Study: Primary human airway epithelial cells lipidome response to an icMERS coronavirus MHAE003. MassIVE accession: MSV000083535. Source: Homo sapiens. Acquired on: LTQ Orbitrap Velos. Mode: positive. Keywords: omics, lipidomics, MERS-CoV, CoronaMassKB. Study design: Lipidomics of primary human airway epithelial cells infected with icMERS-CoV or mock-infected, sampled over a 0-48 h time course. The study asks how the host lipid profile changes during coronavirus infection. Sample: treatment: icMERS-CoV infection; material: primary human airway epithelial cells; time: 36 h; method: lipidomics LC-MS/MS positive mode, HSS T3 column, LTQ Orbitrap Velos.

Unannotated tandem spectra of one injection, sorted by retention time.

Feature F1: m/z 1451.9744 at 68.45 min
m/z 575.7218 intensiteit 355
m/z 576.7240 intensiteit 164
m/z 603.7607 intensiteit 362
m/z 604.7719 intensiteit 146
m/z 849.7325 intensiteit 999
m/z 850.7341 intensiteit 457
m/z 851.6456 intensiteit 58
m/z 876.9946 intensiteit 68
m/z 877.8094 intensiteit 985
m/z 878.7778 intensiteit 488

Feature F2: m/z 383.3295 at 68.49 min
m/z 95.1294 intensiteit 52
m/z 157.1555 intensiteit 134
m/z 163.1894 intensiteit 126
m/z 219.2637 intensiteit 39
m/z 239.2984 intensiteit 40
m/z 271.3184 intensiteit 55
m/z 303.3244 intensiteit 55
m/z 323.3744 intensiteit 44
m/z 365.4319 intensiteit 999
m/z 366.3581 intensiteit 71

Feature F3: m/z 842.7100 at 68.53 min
m/z 392.4676 intensiteit 398
m/z 545.7024 intensiteit 484
m/z 547.7075 intensiteit 220
m/z 571.7426 intensiteit 303
m/z 573.7211 intensiteit 259
m/z 599.7710 intensiteit 280
m/z 657.8573 intensiteit 281
m/z 808.0044 intensiteit 126
m/z 825.0704 intensiteit 242
m/z 826.0059 intensiteit 999

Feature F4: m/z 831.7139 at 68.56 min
m/z 184.0981 intensiteit 408
m/z 355.2662 intensiteit 165
m/z 647.8661 intensiteit 429
m/z 691.9059 intensiteit 228
m/z 708.9893 intensiteit 338
m/z 772.9288 intensiteit 152
m/z 773.9896 intensiteit 160
m/z 814.2736 intensiteit 243
m/z 815.1521 intensiteit 999
m/z 816.0420 intensiteit 352

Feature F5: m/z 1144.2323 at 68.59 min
m/z 529.7198 intensiteit 251
m/z 540.6349 intensiteit 277
m/z 541.7042 intensiteit 444
m/z 557.5846 intensiteit 574
m/z 567.6243 intensiteit 250
m/z 583.7214 intensiteit 691
m/z 584.8770 intensiteit 240
m/z 592.8255 intensiteit 999
m/z 788.8882 intensiteit 228
m/z 1126.3448 intensiteit 782

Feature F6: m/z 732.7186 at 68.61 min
m/z 97.1010 intensiteit 30
m/z 109.1009 intensiteit 30
m/z 111.1167 intensiteit 28
m/z 123.1166 intensiteit 27
m/z 124.9994 intensiteit 20
m/z 137.1317 intensiteit 15
m/z 151.1471 intensiteit 15
m/z 184.0728 intensiteit 999
m/z 264.2686 intensiteit 19
m/z 593.6436 intensiteit 14

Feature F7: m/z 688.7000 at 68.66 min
m/z 293.0110 intensiteit 22
m/z 319.3155 intensiteit 23
m/z 405.4325 intensiteit 24
m/z 424.6917 intensiteit 17
m/z 628.9062 intensiteit 22
m/z 630.8746 intensiteit 16
m/z 658.8939 intensiteit 135
m/z 669.9371 intensiteit 85
m/z 670.9047 intensiteit 999
m/z 671.8419 intensiteit 18

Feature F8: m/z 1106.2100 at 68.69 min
m/z 296.3311 intensiteit 28
m/z 297.3338 intensiteit 25
m/z 535.5989 intensiteit 11
m/z 552.6066 intensiteit 506
m/z 553.6097 intensiteit 999
m/z 554.6133 intensiteit 509

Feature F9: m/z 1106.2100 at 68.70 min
m/z 552.8489 intensiteit 494
m/z 553.8455 intensiteit 999
m/z 554.8228 intensiteit 500
m/z 555.5833 intensiteit 22

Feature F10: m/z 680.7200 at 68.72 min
m/z 590.9827 intensiteit 66
m/z 593.9846 intensiteit 101
m/z 606.0166 intensiteit 89
m/z 624.8412 intensiteit 108
m/z 627.9455 intensiteit 110
m/z 645.0596 intensiteit 79
m/z 645.9866 intensiteit 451
m/z 662.1047 intensiteit 271
m/z 662.9846 intensiteit 999
m/z 663.9741 intensiteit 992

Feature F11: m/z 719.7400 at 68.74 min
m/z 184.1274 intensiteit 152
m/z 525.8290 intensiteit 79
m/z 578.7328 intensiteit 751
m/z 659.9314 intensiteit 169
m/z 662.8950 intensiteit 157
m/z 663.9384 intensiteit 113
m/z 683.9343 intensiteit 117
m/z 700.9252 intensiteit 561
m/z 701.9503 intensiteit 999
m/z 702.9556 intensiteit 284

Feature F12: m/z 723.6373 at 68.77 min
m/z 578.9073 intensiteit 184
m/z 597.6707 intensiteit 115
m/z 599.7389 intensiteit 204
m/z 606.9563 intensiteit 168
m/z 625.8245 intensiteit 257
m/z 665.8492 intensiteit 162
m/z 687.9802 intensiteit 115
m/z 704.9724 intensiteit 562
m/z 705.8959 intensiteit 999
m/z 706.7997 intensiteit 495

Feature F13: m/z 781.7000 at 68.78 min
m/z 509.7044 intensiteit 98
m/z 651.0317 intensiteit 170
m/z 669.7739 intensiteit 115
m/z 722.7828 intensiteit 241
m/z 723.8438 intensiteit 117
m/z 725.8845 intensiteit 999
m/z 746.7894 intensiteit 301
m/z 762.9836 intensiteit 137
m/z 764.0137 intensiteit 412
m/z 764.9762 intensiteit 155

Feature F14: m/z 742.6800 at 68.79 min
m/z 495.6064 intensiteit 490
m/z 498.2671 intensiteit 68
m/z 523.6882 intensiteit 199
m/z 524.6733 intensiteit 709
m/z 525.6849 intensiteit 999
m/z 553.8094 intensiteit 95
m/z 601.7264 intensiteit 94
m/z 683.8055 intensiteit 67
m/z 723.9575 intensiteit 554
m/z 724.9847 intensiteit 556

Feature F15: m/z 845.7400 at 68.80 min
m/z 184.1427 intensiteit 364
m/z 548.6770 intensiteit 173
m/z 549.6584 intensiteit 181
m/z 573.7863 intensiteit 124
m/z 574.7178 intensiteit 195
m/z 575.7690 intensiteit 171
m/z 576.7515 intensiteit 226
m/z 660.8296 intensiteit 999
m/z 828.1034 intensiteit 395
m/z 828.9980 intensiteit 758

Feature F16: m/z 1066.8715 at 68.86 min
m/z 436.5057 intensiteit 14
m/z 464.4985 intensiteit 777
m/z 465.1057 intensiteit 49
m/z 506.5320 intensiteit 153
m/z 603.7368 intensiteit 999
m/z 604.6140 intensiteit 26
m/z 631.7695 intensiteit 19
m/z 756.7020 intensiteit 26
m/z 926.0780 intensiteit 32
m/z 1049.2679 intensiteit 20

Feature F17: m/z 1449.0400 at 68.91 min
m/z 845.8892 intensiteit 834
m/z 853.7478 intensiteit 597
m/z 854.7063 intensiteit 802
m/z 855.7332 intensiteit 639
m/z 871.7454 intensiteit 860
m/z 872.8879 intensiteit 609
m/z 873.7998 intensiteit 999
m/z 874.7725 intensiteit 679
m/z 1389.4822 intensiteit 483
m/z 1431.5797 intensiteit 647

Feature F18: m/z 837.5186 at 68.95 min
m/z 340.0783 intensiteit 371
m/z 654.9196 intensiteit 74
m/z 777.9833 intensiteit 359
m/z 778.9677 intensiteit 999
m/z 780.0602 intensiteit 93
m/z 781.0217 intensiteit 641
m/z 782.0231 intensiteit 223
m/z 819.1793 intensiteit 182
m/z 820.0909 intensiteit 348
m/z 820.8604 intensiteit 427

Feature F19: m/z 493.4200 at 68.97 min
m/z 135.1239 intensiteit 500
m/z 139.1688 intensiteit 111
m/z 191.2188 intensiteit 277
m/z 211.2365 intensiteit 560
m/z 211.8537 intensiteit 105
m/z 293.3681 intensiteit 268
m/z 448.9160 intensiteit 89
m/z 451.7252 intensiteit 187
m/z 474.7115 intensiteit 146
m/z 475.7294 intensiteit 999

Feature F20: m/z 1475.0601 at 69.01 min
m/z 603.8942 intensiteit 283
m/z 853.6945 intensiteit 600
m/z 854.7208 intensiteit 325
m/z 871.7299 intensiteit 999
m/z 872.6891 intensiteit 432
m/z 881.8309 intensiteit 554
m/z 882.8539 intensiteit 384
m/z 899.8792 intensiteit 931
m/z 900.8320 intensiteit 522
m/z 1457.7588 intensiteit 140

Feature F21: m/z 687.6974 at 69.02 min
m/z 477.6643 intensiteit 105
m/z 491.6830 intensiteit 93
m/z 505.7609 intensiteit 96
m/z 519.7128 intensiteit 99
m/z 533.7464 intensiteit 94
m/z 547.7324 intensiteit 84
m/z 561.7581 intensiteit 101
m/z 603.8661 intensiteit 120
m/z 651.8820 intensiteit 110
m/z 669.9069 intensiteit 999

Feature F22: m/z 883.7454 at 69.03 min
m/z 184.0603 intensiteit 83
m/z 601.6904 intensiteit 143
m/z 798.9031 intensiteit 999
m/z 823.9174 intensiteit 248
m/z 824.9753 intensiteit 60
m/z 825.9709 intensiteit 142
m/z 848.1703 intensiteit 69
m/z 865.1379 intensiteit 174
m/z 866.1202 intensiteit 584
m/z 867.0787 intensiteit 146

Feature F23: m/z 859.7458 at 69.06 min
m/z 631.8345 intensiteit 158
m/z 674.9412 intensiteit 512
m/z 718.9514 intensiteit 240
m/z 786.0344 intensiteit 213
m/z 799.8752 intensiteit 319
m/z 801.0182 intensiteit 152
m/z 802.1399 intensiteit 251
m/z 841.2441 intensiteit 556
m/z 842.1840 intensiteit 999
m/z 843.0282 intensiteit 423

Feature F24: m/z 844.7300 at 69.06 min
m/z 545.6738 intensiteit 196
m/z 547.6843 intensiteit 297
m/z 572.7484 intensiteit 152
m/z 573.7299 intensiteit 527
m/z 574.7004 intensiteit 450
m/z 575.7253 intensiteit 925
m/z 577.7395 intensiteit 164
m/z 659.8555 intensiteit 510
m/z 810.0056 intensiteit 160
m/z 827.9871 intensiteit 999

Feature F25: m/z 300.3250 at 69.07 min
m/z 174.8419 intensiteit 178
m/z 187.2180 intensiteit 65
m/z 199.2516 intensiteit 58
m/z 200.1758 intensiteit 148
m/z 240.2270 intensiteit 175
m/z 247.2720 intensiteit 102
m/z 249.8645 intensiteit 61
m/z 272.2413 intensiteit 106
m/z 283.1180 intensiteit 999
m/z 283.8089 intensiteit 198

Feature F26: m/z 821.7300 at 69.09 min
m/z 521.6498 intensiteit 230
m/z 522.6420 intensiteit 225
m/z 548.6902 intensiteit 496
m/z 549.6575 intensiteit 999
m/z 550.6567 intensiteit 744
m/z 576.7031 intensiteit 253
m/z 577.6838 intensiteit 274
m/z 578.7051 intensiteit 271
m/z 765.8772 intensiteit 252
m/z 804.9778 intensiteit 593

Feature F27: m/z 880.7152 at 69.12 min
m/z 197.2517 intensiteit 150
m/z 535.6467 intensiteit 78
m/z 571.7165 intensiteit 70
m/z 609.8286 intensiteit 136
m/z 713.7142 intensiteit 85
m/z 824.0365 intensiteit 95
m/z 824.9502 intensiteit 138
m/z 846.0389 intensiteit 194
m/z 863.2294 intensiteit 205
m/z 864.0385 intensiteit 999

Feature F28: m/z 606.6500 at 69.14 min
m/z 285.0179 intensiteit 512
m/z 341.1041 intensiteit 679
m/z 587.8943 intensiteit 363
m/z 588.8571 intensiteit 999
m/z 589.8600 intensiteit 325

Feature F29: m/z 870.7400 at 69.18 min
m/z 547.6984 intensiteit 164
m/z 548.7235 intensiteit 178
m/z 549.6927 intensiteit 183
m/z 573.7151 intensiteit 163
m/z 575.7368 intensiteit 160
m/z 599.7459 intensiteit 205
m/z 600.7386 intensiteit 175
m/z 601.7709 intensiteit 270
m/z 853.0974 intensiteit 216
m/z 854.0118 intensiteit 999

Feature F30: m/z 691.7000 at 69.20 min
m/z 320.3773 intensiteit 71
m/z 550.7673 intensiteit 225
m/z 578.9229 intensiteit 93
m/z 631.8688 intensiteit 68
m/z 635.7908 intensiteit 91
m/z 654.9559 intensiteit 80
m/z 656.0122 intensiteit 147
m/z 672.8959 intensiteit 284
m/z 673.9155 intensiteit 999
m/z 674.9361 intensiteit 182

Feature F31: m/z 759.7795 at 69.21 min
m/z 184.2146 intensiteit 319
m/z 503.5676 intensiteit 132
m/z 531.7062 intensiteit 105
m/z 699.7642 intensiteit 139
m/z 703.9756 intensiteit 115
m/z 714.0916 intensiteit 156
m/z 724.0220 intensiteit 103
m/z 741.1346 intensiteit 110
m/z 742.0415 intensiteit 999
m/z 742.9945 intensiteit 166

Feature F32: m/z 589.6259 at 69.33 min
m/z 151.1968 intensiteit 116
m/z 165.1636 intensiteit 79
m/z 193.1907 intensiteit 90
m/z 351.4341 intensiteit 109
m/z 491.6862 intensiteit 104
m/z 505.8056 intensiteit 124
m/z 519.7281 intensiteit 92
m/z 533.8137 intensiteit 70
m/z 570.8220 intensiteit 60
m/z 571.7994 intensiteit 999

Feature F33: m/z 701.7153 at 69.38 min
m/z 267.3108 intensiteit 67
m/z 351.4156 intensiteit 97
m/z 379.4608 intensiteit 83
m/z 463.7166 intensiteit 70
m/z 575.8380 intensiteit 72
m/z 589.7996 intensiteit 66
m/z 643.9251 intensiteit 81
m/z 666.0140 intensiteit 94
m/z 683.0687 intensiteit 110
m/z 683.9294 intensiteit 999

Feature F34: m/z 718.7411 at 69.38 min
m/z 184.2083 intensiteit 50
m/z 524.8698 intensiteit 32
m/z 577.6836 intensiteit 370
m/z 662.8682 intensiteit 40
m/z 683.9359 intensiteit 88
m/z 686.0092 intensiteit 44
m/z 686.9614 intensiteit 36
m/z 699.9397 intensiteit 81
m/z 700.9867 intensiteit 324
m/z 701.9601 intensiteit 999

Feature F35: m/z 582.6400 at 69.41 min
m/z 352.7302 intensiteit 41
m/z 353.6898 intensiteit 64
m/z 564.0000 intensiteit 999
m/z 564.9715 intensiteit 71

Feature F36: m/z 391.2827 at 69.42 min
m/z 113.1243 intensiteit 350
m/z 149.0610 intensiteit 970
m/z 149.8535 intensiteit 39
m/z 167.0996 intensiteit 203
m/z 259.8678 intensiteit 22
m/z 261.1497 intensiteit 233
m/z 279.2348 intensiteit 999
m/z 280.1112 intensiteit 54
m/z 307.3654 intensiteit 15
m/z 374.4118 intensiteit 20

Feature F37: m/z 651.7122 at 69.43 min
m/z 267.2676 intensiteit 100
m/z 268.2707 intensiteit 79
m/z 295.2987 intensiteit 999
m/z 296.3020 intensiteit 892
m/z 300.3246 intensiteit 90
m/z 323.3297 intensiteit 885
m/z 324.3334 intensiteit 881
m/z 351.3616 intensiteit 60
m/z 352.3669 intensiteit 50
m/z 633.6729 intensiteit 233

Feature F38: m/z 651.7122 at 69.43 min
m/z 297.2436 intensiteit 46
m/z 591.0399 intensiteit 45
m/z 591.8376 intensiteit 43
m/z 605.9589 intensiteit 43
m/z 609.6895 intensiteit 46
m/z 621.7062 intensiteit 47
m/z 623.9221 intensiteit 53
m/z 632.9213 intensiteit 275
m/z 633.9189 intensiteit 999
m/z 634.8396 intensiteit 147

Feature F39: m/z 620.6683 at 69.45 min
m/z 522.7178 intensiteit 189
m/z 602.8440 intensiteit 999
m/z 603.8013 intensiteit 617

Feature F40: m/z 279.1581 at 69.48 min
m/z 149.1014 intensiteit 181
m/z 205.1747 intensiteit 999
m/z 205.7821 intensiteit 111
m/z 261.3301 intensiteit 27

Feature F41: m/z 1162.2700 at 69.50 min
m/z 268.3000 intensiteit 12
m/z 296.3306 intensiteit 22
m/z 297.3346 intensiteit 13
m/z 324.3623 intensiteit 18
m/z 325.3644 intensiteit 12
m/z 563.6309 intensiteit 19
m/z 564.6321 intensiteit 12
m/z 580.6375 intensiteit 504
m/z 581.6404 intensiteit 999
m/z 582.6437 intensiteit 522

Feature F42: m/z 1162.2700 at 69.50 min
m/z 581.0291 intensiteit 557
m/z 581.9209 intensiteit 999
m/z 582.8508 intensiteit 522

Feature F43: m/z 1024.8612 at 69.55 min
m/z 464.4889 intensiteit 679
m/z 465.1850 intensiteit 35
m/z 543.7115 intensiteit 67
m/z 561.6906 intensiteit 999
m/z 589.8134 intensiteit 35
m/z 606.8917 intensiteit 27
m/z 686.7859 intensiteit 342
m/z 714.7446 intensiteit 160
m/z 784.8630 intensiteit 146
m/z 1007.1760 intensiteit 114

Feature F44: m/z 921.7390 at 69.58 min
m/z 599.8064 intensiteit 382
m/z 600.8370 intensiteit 474
m/z 601.8076 intensiteit 401
m/z 602.7858 intensiteit 433
m/z 624.8448 intensiteit 197
m/z 626.8354 intensiteit 171
m/z 863.0525 intensiteit 169
m/z 887.1807 intensiteit 226
m/z 904.1267 intensiteit 421
m/z 905.0773 intensiteit 999

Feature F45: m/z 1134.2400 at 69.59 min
m/z 296.3303 intensiteit 237
m/z 297.3337 intensiteit 211
m/z 324.3615 intensiteit 66
m/z 552.6067 intensiteit 485
m/z 553.6097 intensiteit 973
m/z 554.6127 intensiteit 446
m/z 563.6270 intensiteit 61
m/z 580.6381 intensiteit 480
m/z 581.6408 intensiteit 999
m/z 582.6443 intensiteit 506

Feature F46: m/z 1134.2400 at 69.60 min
m/z 552.8173 intensiteit 498
m/z 553.8155 intensiteit 935
m/z 554.7847 intensiteit 478
m/z 555.7185 intensiteit 12
m/z 580.8636 intensiteit 471
m/z 581.8545 intensiteit 999
m/z 582.8312 intensiteit 559
m/z 583.4578 intensiteit 25

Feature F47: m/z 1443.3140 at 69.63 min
m/z 595.2826 intensiteit 508
m/z 767.9623 intensiteit 410
m/z 839.4749 intensiteit 732
m/z 867.6476 intensiteit 535
m/z 1040.6781 intensiteit 505
m/z 1107.2902 intensiteit 432
m/z 1135.4122 intensiteit 431
m/z 1321.2216 intensiteit 795
m/z 1426.7369 intensiteit 999
m/z 1427.3517 intensiteit 453

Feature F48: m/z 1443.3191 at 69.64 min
m/z 838.9130 intensiteit 645
m/z 857.2347 intensiteit 588
m/z 883.0443 intensiteit 999
m/z 1113.4868 intensiteit 584
m/z 1215.9138 intensiteit 408
m/z 1339.5027 intensiteit 471
m/z 1407.6982 intensiteit 474
m/z 1424.9116 intensiteit 470
m/z 1425.8014 intensiteit 958
m/z 1427.9547 intensiteit 430

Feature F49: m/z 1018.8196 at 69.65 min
m/z 573.7872 intensiteit 139
m/z 577.7938 intensiteit 149
m/z 735.9541 intensiteit 210
m/z 761.9363 intensiteit 161
m/z 762.9043 intensiteit 144
m/z 878.0963 intensiteit 429
m/z 983.1763 intensiteit 200
m/z 984.2131 intensiteit 146
m/z 1000.9562 intensiteit 999
m/z 1001.9792 intensiteit 160

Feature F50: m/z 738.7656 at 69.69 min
m/z 580.9810 intensiteit 194
m/z 607.9814 intensiteit 391
m/z 674.0833 intensiteit 282
m/z 678.9003 intensiteit 180
m/z 683.0115 intensiteit 135
m/z 685.8779 intensiteit 306
m/z 696.8999 intensiteit 173
m/z 703.8953 intensiteit 361
m/z 720.9861 intensiteit 999
m/z 721.9269 intensiteit 182

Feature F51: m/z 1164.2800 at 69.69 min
m/z 167.0883 intensiteit 23
m/z 502.6920 intensiteit 22
m/z 563.6425 intensiteit 23
m/z 580.6373 intensiteit 182
m/z 581.6409 intensiteit 585
m/z 582.6432 intensiteit 999
m/z 583.6479 intensiteit 636
m/z 584.6490 intensiteit 135
m/z 941.8420 intensiteit 26
m/z 1159.8992 intensiteit 26

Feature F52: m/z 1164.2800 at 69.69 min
m/z 580.9359 intensiteit 161
m/z 581.9359 intensiteit 719
m/z 582.9032 intensiteit 999
m/z 583.9042 intensiteit 699
m/z 584.9313 intensiteit 193

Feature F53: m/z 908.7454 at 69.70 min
m/z 197.1838 intensiteit 255
m/z 575.7521 intensiteit 207
m/z 589.7388 intensiteit 211
m/z 599.7180 intensiteit 305
m/z 823.9933 intensiteit 226
m/z 851.0393 intensiteit 235
m/z 864.0585 intensiteit 373
m/z 874.1125 intensiteit 297
m/z 891.2454 intensiteit 308
m/z 892.0575 intensiteit 999

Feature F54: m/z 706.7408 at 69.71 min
m/z 167.1984 intensiteit 18
m/z 184.1523 intensiteit 37
m/z 409.4920 intensiteit 24
m/z 632.9032 intensiteit 30
m/z 653.9014 intensiteit 123
m/z 671.9053 intensiteit 999
m/z 674.9957 intensiteit 36
m/z 688.0024 intensiteit 37
m/z 689.0321 intensiteit 187
m/z 689.9424 intensiteit 317

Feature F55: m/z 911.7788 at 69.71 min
m/z 594.5260 intensiteit 97
m/z 848.9811 intensiteit 232
m/z 852.0833 intensiteit 182
m/z 854.1061 intensiteit 217
m/z 854.9275 intensiteit 90
m/z 864.9733 intensiteit 265
m/z 880.1052 intensiteit 105
m/z 893.1851 intensiteit 300
m/z 894.2374 intensiteit 999
m/z 895.1251 intensiteit 350

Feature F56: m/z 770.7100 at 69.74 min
m/z 495.6581 intensiteit 160
m/z 496.6801 intensiteit 463
m/z 497.6740 intensiteit 497
m/z 523.7246 intensiteit 259
m/z 524.7245 intensiteit 781
m/z 525.7045 intensiteit 999
m/z 526.3320 intensiteit 51
m/z 552.7334 intensiteit 108
m/z 553.7787 intensiteit 153
m/z 752.0095 intensiteit 47

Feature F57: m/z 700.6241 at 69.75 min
m/z 364.3480 intensiteit 36
m/z 390.3991 intensiteit 55
m/z 580.8914 intensiteit 26
m/z 581.8493 intensiteit 199
m/z 582.8528 intensiteit 525
m/z 583.8675 intensiteit 222
m/z 642.6664 intensiteit 18
m/z 682.0300 intensiteit 57
m/z 683.1266 intensiteit 218
m/z 683.8148 intensiteit 999

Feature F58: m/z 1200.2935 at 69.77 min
m/z 581.0472 intensiteit 313
m/z 595.9186 intensiteit 231
m/z 596.8385 intensiteit 524
m/z 597.7736 intensiteit 515
m/z 613.8210 intensiteit 999
m/z 621.0049 intensiteit 794
m/z 639.7114 intensiteit 667
m/z 640.8540 intensiteit 285
m/z 641.7668 intensiteit 461
m/z 1182.4607 intensiteit 631

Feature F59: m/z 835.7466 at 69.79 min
m/z 524.5737 intensiteit 81
m/z 525.6359 intensiteit 70
m/z 526.5940 intensiteit 94
m/z 542.6456 intensiteit 75
m/z 550.7685 intensiteit 76
m/z 777.8932 intensiteit 231
m/z 779.9714 intensiteit 100
m/z 780.9454 intensiteit 999
m/z 819.0219 intensiteit 406
m/z 820.1029 intensiteit 132

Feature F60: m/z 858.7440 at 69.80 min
m/z 549.6958 intensiteit 169
m/z 559.6953 intensiteit 327
m/z 561.7141 intensiteit 894
m/z 573.6893 intensiteit 498
m/z 575.7203 intensiteit 141
m/z 587.7213 intensiteit 704
m/z 601.7395 intensiteit 264
m/z 603.7332 intensiteit 135
m/z 823.9989 intensiteit 191
m/z 842.0275 intensiteit 999

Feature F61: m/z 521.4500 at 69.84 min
m/z 121.1523 intensiteit 102
m/z 135.1779 intensiteit 198
m/z 149.1447 intensiteit 97
m/z 211.2183 intensiteit 609
m/z 237.2615 intensiteit 999
m/z 293.3277 intensiteit 136
m/z 321.3826 intensiteit 108
m/z 447.5229 intensiteit 210
m/z 465.5026 intensiteit 59
m/z 503.7072 intensiteit 79

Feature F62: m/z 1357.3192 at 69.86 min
m/z 657.9755 intensiteit 399
m/z 754.8336 intensiteit 570
m/z 770.9778 intensiteit 698
m/z 778.5903 intensiteit 998
m/z 781.0209 intensiteit 820
m/z 796.9548 intensiteit 604
m/z 1297.4443 intensiteit 414
m/z 1298.2534 intensiteit 442
m/z 1325.4290 intensiteit 355
m/z 1339.7059 intensiteit 999

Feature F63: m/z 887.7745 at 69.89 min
m/z 588.7131 intensiteit 133
m/z 589.7510 intensiteit 144
m/z 605.8801 intensiteit 188
m/z 631.7473 intensiteit 566
m/z 633.7177 intensiteit 456
m/z 659.8389 intensiteit 198
m/z 828.1008 intensiteit 140
m/z 869.2583 intensiteit 653
m/z 870.1503 intensiteit 999
m/z 871.0345 intensiteit 570

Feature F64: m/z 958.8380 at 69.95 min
m/z 637.8651 intensiteit 350
m/z 641.8745 intensiteit 102
m/z 659.9266 intensiteit 153
m/z 661.9226 intensiteit 146
m/z 689.9805 intensiteit 116
m/z 898.2694 intensiteit 98
m/z 924.2690 intensiteit 558
m/z 940.2969 intensiteit 264
m/z 941.2567 intensiteit 999
m/z 942.2257 intensiteit 764

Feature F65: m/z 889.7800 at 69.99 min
m/z 109.1012 intensiteit 469
m/z 184.0738 intensiteit 999
m/z 322.2726 intensiteit 663
m/z 323.2760 intensiteit 519
m/z 350.3041 intensiteit 586
m/z 522.4551 intensiteit 579
m/z 550.4882 intensiteit 709
m/z 621.4986 intensiteit 452
m/z 633.5245 intensiteit 492
m/z 673.1185 intensiteit 423

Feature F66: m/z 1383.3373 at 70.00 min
m/z 780.9062 intensiteit 991
m/z 808.0551 intensiteit 204
m/z 823.1007 intensiteit 289
m/z 1005.1152 intensiteit 192
m/z 1100.5549 intensiteit 354
m/z 1133.5094 intensiteit 193
m/z 1321.7848 intensiteit 233
m/z 1337.7368 intensiteit 214
m/z 1351.5647 intensiteit 322
m/z 1365.7448 intensiteit 999

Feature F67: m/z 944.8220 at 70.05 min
m/z 605.9125 intensiteit 550
m/z 643.9305 intensiteit 249
m/z 645.7100 intensiteit 131
m/z 884.1211 intensiteit 160
m/z 885.2943 intensiteit 164
m/z 909.4248 intensiteit 369
m/z 910.2294 intensiteit 131
m/z 926.2903 intensiteit 632
m/z 927.2467 intensiteit 999
m/z 928.2853 intensiteit 907

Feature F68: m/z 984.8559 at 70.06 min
m/z 661.8338 intensiteit 157
m/z 663.8640 intensiteit 97
m/z 883.4355 intensiteit 86
m/z 924.5673 intensiteit 203
m/z 927.1912 intensiteit 128
m/z 949.2891 intensiteit 197
m/z 950.1567 intensiteit 283
m/z 966.3882 intensiteit 510
m/z 967.2395 intensiteit 999
m/z 968.2214 intensiteit 686

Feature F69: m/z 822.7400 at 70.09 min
m/z 522.6571 intensiteit 310
m/z 523.6431 intensiteit 450
m/z 524.6688 intensiteit 392
m/z 525.6522 intensiteit 335
m/z 548.6722 intensiteit 294
m/z 549.6885 intensiteit 565
m/z 550.6880 intensiteit 866
m/z 551.6854 intensiteit 999
m/z 576.6987 intensiteit 305
m/z 577.7031 intensiteit 465

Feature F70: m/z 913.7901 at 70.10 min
m/z 116.8477 intensiteit 36
m/z 184.0728 intensiteit 492
m/z 185.0761 intensiteit 53
m/z 185.0967 intensiteit 35
m/z 513.4376 intensiteit 37
m/z 519.7009 intensiteit 41
m/z 615.8671 intensiteit 35
m/z 631.5296 intensiteit 43
m/z 707.4823 intensiteit 38
m/z 913.7818 intensiteit 999

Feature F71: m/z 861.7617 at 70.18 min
m/z 537.7579 intensiteit 421
m/z 552.8687 intensiteit 383
m/z 562.7195 intensiteit 405
m/z 564.9418 intensiteit 418
m/z 575.8831 intensiteit 555
m/z 590.8864 intensiteit 999
m/z 591.7954 intensiteit 710
m/z 592.7373 intensiteit 406
m/z 844.1625 intensiteit 590
m/z 845.1460 intensiteit 950

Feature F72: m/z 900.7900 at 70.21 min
m/z 95.0853 intensiteit 71
m/z 109.1008 intensiteit 39
m/z 121.1010 intensiteit 29
m/z 123.1165 intensiteit 33
m/z 184.0729 intensiteit 999
m/z 600.5085 intensiteit 58
m/z 601.5085 intensiteit 95
m/z 602.5208 intensiteit 132
m/z 603.5217 intensiteit 126
m/z 629.5311 intensiteit 20

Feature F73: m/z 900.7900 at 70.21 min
m/z 576.7972 intensiteit 71
m/z 599.7505 intensiteit 82
m/z 600.7399 intensiteit 269
m/z 601.7405 intensiteit 320
m/z 602.7559 intensiteit 388
m/z 603.7310 intensiteit 340
m/z 629.7490 intensiteit 59
m/z 866.0731 intensiteit 69
m/z 883.1146 intensiteit 403
m/z 884.0626 intensiteit 999

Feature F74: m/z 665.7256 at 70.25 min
m/z 171.1163 intensiteit 71
m/z 227.1784 intensiteit 25
m/z 300.3259 intensiteit 33
m/z 352.3928 intensiteit 60
m/z 353.3975 intensiteit 29
m/z 356.3871 intensiteit 130
m/z 357.3907 intensiteit 79
m/z 646.7148 intensiteit 25
m/z 647.7272 intensiteit 24
m/z 665.7349 intensiteit 999

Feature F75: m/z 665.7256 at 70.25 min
m/z 171.1443 intensiteit 124
m/z 227.2726 intensiteit 204
m/z 245.2813 intensiteit 145
m/z 608.6445 intensiteit 168
m/z 609.6476 intensiteit 771
m/z 630.8594 intensiteit 172
m/z 646.9224 intensiteit 470
m/z 647.8950 intensiteit 999
m/z 648.9073 intensiteit 431

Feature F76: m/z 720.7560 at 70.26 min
m/z 95.0851 intensiteit 35
m/z 106.9188 intensiteit 29
m/z 109.1008 intensiteit 26
m/z 111.1162 intensiteit 22
m/z 123.1163 intensiteit 33
m/z 155.1162 intensiteit 27
m/z 184.0728 intensiteit 999
m/z 185.0753 intensiteit 24
m/z 298.3099 intensiteit 34
m/z 578.6245 intensiteit 22

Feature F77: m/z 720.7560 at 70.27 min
m/z 184.1861 intensiteit 53
m/z 367.3858 intensiteit 51
m/z 437.6638 intensiteit 50
m/z 507.4937 intensiteit 44
m/z 579.7930 intensiteit 79
m/z 606.9797 intensiteit 64
m/z 685.9883 intensiteit 255
m/z 702.0262 intensiteit 93
m/z 703.1150 intensiteit 455
m/z 703.9552 intensiteit 999

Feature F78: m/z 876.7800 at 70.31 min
m/z 575.7692 intensiteit 196
m/z 576.7683 intensiteit 332
m/z 577.7487 intensiteit 396
m/z 578.7634 intensiteit 412
m/z 579.7610 intensiteit 245
m/z 602.8339 intensiteit 186
m/z 603.7866 intensiteit 253
m/z 604.7791 intensiteit 307
m/z 605.7921 intensiteit 225
m/z 860.0830 intensiteit 999

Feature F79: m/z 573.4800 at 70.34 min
m/z 147.1705 intensiteit 162
m/z 151.1126 intensiteit 132
m/z 261.3279 intensiteit 163
m/z 291.3513 intensiteit 218
m/z 475.7635 intensiteit 168
m/z 481.6895 intensiteit 539
m/z 499.6988 intensiteit 999
m/z 517.6990 intensiteit 818
m/z 555.7636 intensiteit 709
m/z 556.6685 intensiteit 157

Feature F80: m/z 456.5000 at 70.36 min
m/z 298.3242 intensiteit 86
m/z 303.1598 intensiteit 999
m/z 307.2988 intensiteit 72
m/z 329.8320 intensiteit 120
m/z 385.7015 intensiteit 73
m/z 399.4506 intensiteit 135
m/z 400.7055 intensiteit 173
m/z 410.7716 intensiteit 117
m/z 414.3808 intensiteit 68
m/z 438.4712 intensiteit 618

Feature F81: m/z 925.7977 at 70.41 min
m/z 579.7616 intensiteit 188
m/z 601.7814 intensiteit 177
m/z 602.7615 intensiteit 277
m/z 603.7754 intensiteit 183
m/z 626.7582 intensiteit 195
m/z 627.7866 intensiteit 215
m/z 628.7581 intensiteit 258
m/z 629.7726 intensiteit 210
m/z 909.1006 intensiteit 671
m/z 910.0913 intensiteit 999

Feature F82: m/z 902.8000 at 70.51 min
m/z 578.7876 intensiteit 230
m/z 597.7292 intensiteit 176
m/z 603.7359 intensiteit 256
m/z 604.7699 intensiteit 194
m/z 605.7715 intensiteit 187
m/z 621.7316 intensiteit 347
m/z 623.7388 intensiteit 245
m/z 649.7781 intensiteit 183
m/z 885.1611 intensiteit 223
m/z 886.0920 intensiteit 999

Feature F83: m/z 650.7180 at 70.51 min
m/z 139.1638 intensiteit 33
m/z 153.1466 intensiteit 30
m/z 357.3847 intensiteit 22
m/z 590.8384 intensiteit 24
m/z 631.9276 intensiteit 47
m/z 632.9744 intensiteit 519
m/z 633.8802 intensiteit 999

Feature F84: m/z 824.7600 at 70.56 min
m/z 523.6818 intensiteit 310
m/z 524.6829 intensiteit 955
m/z 525.6824 intensiteit 999
m/z 549.6753 intensiteit 226
m/z 550.7096 intensiteit 741
m/z 551.7010 intensiteit 915
m/z 577.7119 intensiteit 185
m/z 578.7421 intensiteit 759
m/z 579.7424 intensiteit 968
m/z 808.0106 intensiteit 322

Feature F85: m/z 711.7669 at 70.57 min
m/z 132.1379 intensiteit 183
m/z 268.2992 intensiteit 29
m/z 296.3304 intensiteit 66
m/z 324.3615 intensiteit 61
m/z 352.3928 intensiteit 35
m/z 562.6276 intensiteit 58
m/z 580.6379 intensiteit 999
m/z 594.6532 intensiteit 131

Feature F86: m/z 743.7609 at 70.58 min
m/z 295.3092 intensiteit 59
m/z 309.3491 intensiteit 71
m/z 323.3669 intensiteit 72
m/z 337.4008 intensiteit 57
m/z 421.5039 intensiteit 61
m/z 688.0250 intensiteit 67
m/z 697.9429 intensiteit 56
m/z 707.9679 intensiteit 95
m/z 725.9761 intensiteit 999
m/z 727.0527 intensiteit 56

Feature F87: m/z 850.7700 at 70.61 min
m/z 549.6530 intensiteit 278
m/z 550.7080 intensiteit 933
m/z 551.6943 intensiteit 999
m/z 576.7109 intensiteit 245
m/z 577.7406 intensiteit 343
m/z 578.7247 intensiteit 252
m/z 579.7240 intensiteit 304
m/z 604.7610 intensiteit 274
m/z 605.7332 intensiteit 364
m/z 834.0095 intensiteit 427

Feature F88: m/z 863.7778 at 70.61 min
m/z 525.6906 intensiteit 432
m/z 563.6903 intensiteit 555
m/z 564.7221 intensiteit 635
m/z 565.7732 intensiteit 436
m/z 577.8378 intensiteit 310
m/z 590.8292 intensiteit 459
m/z 591.8467 intensiteit 347
m/z 592.8585 intensiteit 413
m/z 846.0939 intensiteit 482
m/z 847.0649 intensiteit 999

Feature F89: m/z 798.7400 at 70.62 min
m/z 497.7375 intensiteit 28
m/z 523.6747 intensiteit 299
m/z 524.6738 intensiteit 953
m/z 525.6522 intensiteit 999
m/z 526.2527 intensiteit 47
m/z 551.7141 intensiteit 159
m/z 552.7111 intensiteit 643
m/z 553.7148 intensiteit 743
m/z 581.7384 intensiteit 22
m/z 780.9650 intensiteit 19

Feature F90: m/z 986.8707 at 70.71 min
m/z 687.5537 intensiteit 195
m/z 910.1504 intensiteit 201
m/z 926.3882 intensiteit 335
m/z 929.3225 intensiteit 205
m/z 931.2097 intensiteit 164
m/z 952.2504 intensiteit 508
m/z 958.4120 intensiteit 292
m/z 968.2358 intensiteit 468
m/z 969.2133 intensiteit 963
m/z 970.2816 intensiteit 999

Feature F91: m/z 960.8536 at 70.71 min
m/z 529.7394 intensiteit 146
m/z 627.4477 intensiteit 38
m/z 639.9023 intensiteit 41
m/z 677.8215 intensiteit 51
m/z 775.8708 intensiteit 40
m/z 903.2156 intensiteit 40
m/z 926.0094 intensiteit 459
m/z 942.5258 intensiteit 124
m/z 943.3372 intensiteit 254
m/z 944.2202 intensiteit 999

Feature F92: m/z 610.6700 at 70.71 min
m/z 296.3307 intensiteit 379
m/z 297.3340 intensiteit 459
m/z 298.3373 intensiteit 73
m/z 352.3931 intensiteit 290
m/z 353.3964 intensiteit 477
m/z 354.3996 intensiteit 105
m/z 357.3914 intensiteit 52
m/z 591.6627 intensiteit 366
m/z 592.6660 intensiteit 183
m/z 610.6764 intensiteit 999

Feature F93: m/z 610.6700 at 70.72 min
m/z 352.7176 intensiteit 106
m/z 353.7065 intensiteit 146
m/z 357.7608 intensiteit 14
m/z 592.0706 intensiteit 999
m/z 592.9711 intensiteit 46

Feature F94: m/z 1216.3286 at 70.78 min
m/z 296.3294 intensiteit 22
m/z 297.3335 intensiteit 12
m/z 352.3914 intensiteit 16
m/z 353.3964 intensiteit 11
m/z 591.6628 intensiteit 15
m/z 608.6679 intensiteit 486
m/z 609.6717 intensiteit 999
m/z 610.6754 intensiteit 476

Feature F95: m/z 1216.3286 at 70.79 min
m/z 608.9675 intensiteit 527
m/z 609.9452 intensiteit 999
m/z 610.9261 intensiteit 480

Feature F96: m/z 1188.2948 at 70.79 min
m/z 296.3300 intensiteit 53
m/z 324.3597 intensiteit 16
m/z 352.3925 intensiteit 25
m/z 562.6279 intensiteit 14
m/z 580.6373 intensiteit 965
m/z 581.6403 intensiteit 903
m/z 590.6584 intensiteit 19
m/z 591.6567 intensiteit 12
m/z 608.6676 intensiteit 977
m/z 609.6717 intensiteit 999

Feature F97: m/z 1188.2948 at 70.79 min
m/z 562.8094 intensiteit 14
m/z 580.8630 intensiteit 946
m/z 581.8452 intensiteit 893
m/z 582.8423 intensiteit 30
m/z 608.9094 intensiteit 999
m/z 609.8669 intensiteit 977
m/z 610.5219 intensiteit 58

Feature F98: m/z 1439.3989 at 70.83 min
m/z 665.0962 intensiteit 451
m/z 835.0026 intensiteit 617
m/z 836.9814 intensiteit 550
m/z 861.9121 intensiteit 646
m/z 863.7389 intensiteit 967
m/z 879.8151 intensiteit 608
m/z 919.0364 intensiteit 628
m/z 1157.3118 intensiteit 719
m/z 1381.7483 intensiteit 306
m/z 1421.7292 intensiteit 999

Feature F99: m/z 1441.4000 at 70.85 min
m/z 833.2758 intensiteit 999
m/z 836.0925 intensiteit 658
m/z 839.1465 intensiteit 741
m/z 840.0314 intensiteit 490
m/z 854.9922 intensiteit 395
m/z 1187.1638 intensiteit 398
m/z 1382.5531 intensiteit 709
m/z 1398.5145 intensiteit 411
m/z 1407.6705 intensiteit 560
m/z 1423.6918 intensiteit 917

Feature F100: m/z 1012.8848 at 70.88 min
m/z 771.9139 intensiteit 101
m/z 851.3453 intensiteit 115
m/z 871.2164 intensiteit 102
m/z 914.1490 intensiteit 84
m/z 953.3335 intensiteit 94
m/z 967.3256 intensiteit 118
m/z 976.7407 intensiteit 96
m/z 981.5282 intensiteit 156
m/z 995.4078 intensiteit 999
m/z 996.5410 intensiteit 231
